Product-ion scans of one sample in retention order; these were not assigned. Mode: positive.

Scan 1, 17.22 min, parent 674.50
m/e,rel_int [%]
534.293,13
610.139,7
614.178,8
616.176,100
617.179,48
618.178,11
638.153,7
654.131,25
655.132,9
661.275,6

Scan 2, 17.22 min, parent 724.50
m/e,rel_int [%]
534.292,74
611.142,39
616.182,62
617.183,27
654.134,28
655.137,100
656.135,46
701.137,67
702.141,33
707.426,33

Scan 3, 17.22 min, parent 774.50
m/e,rel_int [%]
184.074,52
518.322,22
534.293,45
616.183,23
617.179,11
751.458,13
758.572,100
759.572,46
760.575,28
767.460,12

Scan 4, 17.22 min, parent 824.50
m/e,rel_int [%]
475.222,12
518.322,61
519.321,22
534.297,100
535.297,23
536.296,12
616.175,15
808.486,17
816.478,17
820.519,14

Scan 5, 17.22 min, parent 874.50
m/e,rel_int [%]
475.215,8
518.318,36
519.321,10
534.295,100
535.296,32
536.292,14
616.172,54
617.178,18
852.554,9
869.517,8

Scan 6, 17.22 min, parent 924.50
m/e,rel_int [%]
304.296,8
475.223,12
518.314,27
534.292,100
535.297,28
536.291,17
558.292,8
616.173,42
617.173,18
905.448,10

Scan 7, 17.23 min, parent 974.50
m/e,rel_int [%]
496.339,29
497.346,8
518.321,34
519.324,10
534.297,100
535.301,21
536.295,14
616.181,15
617.177,9
964.333,9

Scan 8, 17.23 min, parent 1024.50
m/e,rel_int [%]
518.325,27
534.296,100
535.300,28
536.299,13
616.175,38
617.174,20
1013.654,43
1014.658,24
1015.658,32
1016.675,13

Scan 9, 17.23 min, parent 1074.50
m/e,rel_int [%]
518.326,23
534.299,100
535.300,27
536.286,15
616.180,22
617.187,10
1051.539,10
1054.630,10
1061.622,15
1066.689,10

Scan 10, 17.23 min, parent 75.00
m/e,rel_int [%]
52.029,4
53.003,14
55.055,6
59.049,100
60.051,10
60.081,6
61.030,6
65.040,3
69.046,26
72.042,3

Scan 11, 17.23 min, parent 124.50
m/e,rel_int [%]
58.066,92
59.050,71
59.073,30
65.039,57
72.083,20
73.065,28
91.055,27
118.087,100
121.031,27
122.094,18

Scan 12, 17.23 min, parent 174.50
m/e,rel_int [%]
102.091,19
107.051,19
117.055,19
133.062,21
135.042,50
149.022,68
158.092,26
158.153,100
162.106,20
163.039,18

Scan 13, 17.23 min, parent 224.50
m/e,rel_int [%]
91.054,19
93.069,27
149.024,100
159.068,24
165.059,28
177.053,17
200.200,17
205.159,74
207.165,25
220.185,21

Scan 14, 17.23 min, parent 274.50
m/e,rel_int [%]
135.045,6
149.025,100
150.028,14
153.055,4
205.089,5
223.135,68
224.137,10
256.303,11
265.146,14
271.196,4

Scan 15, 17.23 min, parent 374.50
m/e,rel_int [%]
85.028,38
129.054,28
149.024,100
305.248,28
339.252,31
351.191,32
351.240,36
365.288,43
366.285,43
367.185,41

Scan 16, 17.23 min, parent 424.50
m/e,rel_int [%]
147.080,46
377.267,46
403.241,59
406.284,36
407.148,41
408.325,100
409.320,78
410.315,39
421.244,44
422.328,44

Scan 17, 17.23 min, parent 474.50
m/e,rel_int [%]
86.097,3
125.001,6
184.073,100
185.077,20
186.078,3
313.277,3

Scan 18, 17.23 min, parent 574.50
m/e,rel_int [%]
184.072,28
496.335,27
499.217,20
518.320,14
534.291,15
558.294,100
559.296,37
560.298,17
568.339,34
570.350,18

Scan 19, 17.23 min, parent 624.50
m/e,rel_int [%]
534.295,11
535.296,4
557.162,8
610.186,6
611.181,5
614.175,9
615.185,4
616.173,100
617.180,86
618.182,12

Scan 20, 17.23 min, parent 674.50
m/e,rel_int [%]
534.292,13
610.139,9
614.175,7
616.174,100
617.180,44
618.182,11
638.157,7
654.132,28
655.137,11
672.141,8

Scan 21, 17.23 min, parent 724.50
m/e,rel_int [%]
534.295,78
535.299,23
611.150,25
616.179,63
654.140,28
655.138,100
656.135,34
701.142,58
702.146,35
707.442,29

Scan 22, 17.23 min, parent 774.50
m/e,rel_int [%]
184.074,54
518.323,28
534.298,53
535.299,15
616.179,29
752.459,13
758.568,100
759.578,48
760.578,34
767.447,13

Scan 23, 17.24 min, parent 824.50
m/e,rel_int [%]
475.222,13
518.320,59
519.321,16
534.292,100
535.295,30
536.292,15
616.168,22
808.503,24
816.470,21
820.521,20

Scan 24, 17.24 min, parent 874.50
m/e,rel_int [%]
475.220,11
518.319,44
519.320,8
534.293,100
535.292,35
536.293,17
616.178,46
617.179,23
871.513,8
872.022,9

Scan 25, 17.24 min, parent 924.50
m/e,rel_int [%]
304.296,14
475.221,11
518.321,25
534.297,100
535.300,36
536.299,12
616.179,31
617.182,16
906.295,9
920.287,11

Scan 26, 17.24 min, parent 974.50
m/e,rel_int [%]
496.341,21
497.341,8
518.321,40
534.295,100
535.297,32
536.293,15
616.174,18
617.179,9
963.577,9
964.297,10

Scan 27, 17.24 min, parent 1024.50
m/e,rel_int [%]
496.343,15
518.312,23
534.295,100
535.292,28
616.176,36
617.186,13
1013.645,28
1014.654,13
1015.669,12
1016.673,13

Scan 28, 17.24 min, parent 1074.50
m/e,rel_int [%]
496.342,11
518.314,17
534.294,100
535.294,38
536.293,16
616.173,21
1053.652,12
1065.481,11
1067.680,10
1070.701,10

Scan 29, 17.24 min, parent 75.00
m/e,rel_int [%]
53.005,7
53.038,4
55.055,4
59.050,100
60.052,8
60.083,6
61.031,8
67.053,4
69.045,14

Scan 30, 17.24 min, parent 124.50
m/e,rel_int [%]
58.064,57
59.048,29
59.072,21
65.038,27
67.051,12
73.066,19
77.038,15
114.088,11
118.085,100
121.026,14

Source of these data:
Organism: Homo sapiens
MS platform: TripleTOF 5600+
Sample: clinical group: NASH without carcinoma; material: serum; method: SWATH positive mode
Data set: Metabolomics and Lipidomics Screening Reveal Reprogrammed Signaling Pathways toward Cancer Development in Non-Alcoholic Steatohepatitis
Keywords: NASH, HCC, Cancer, Metabolomics
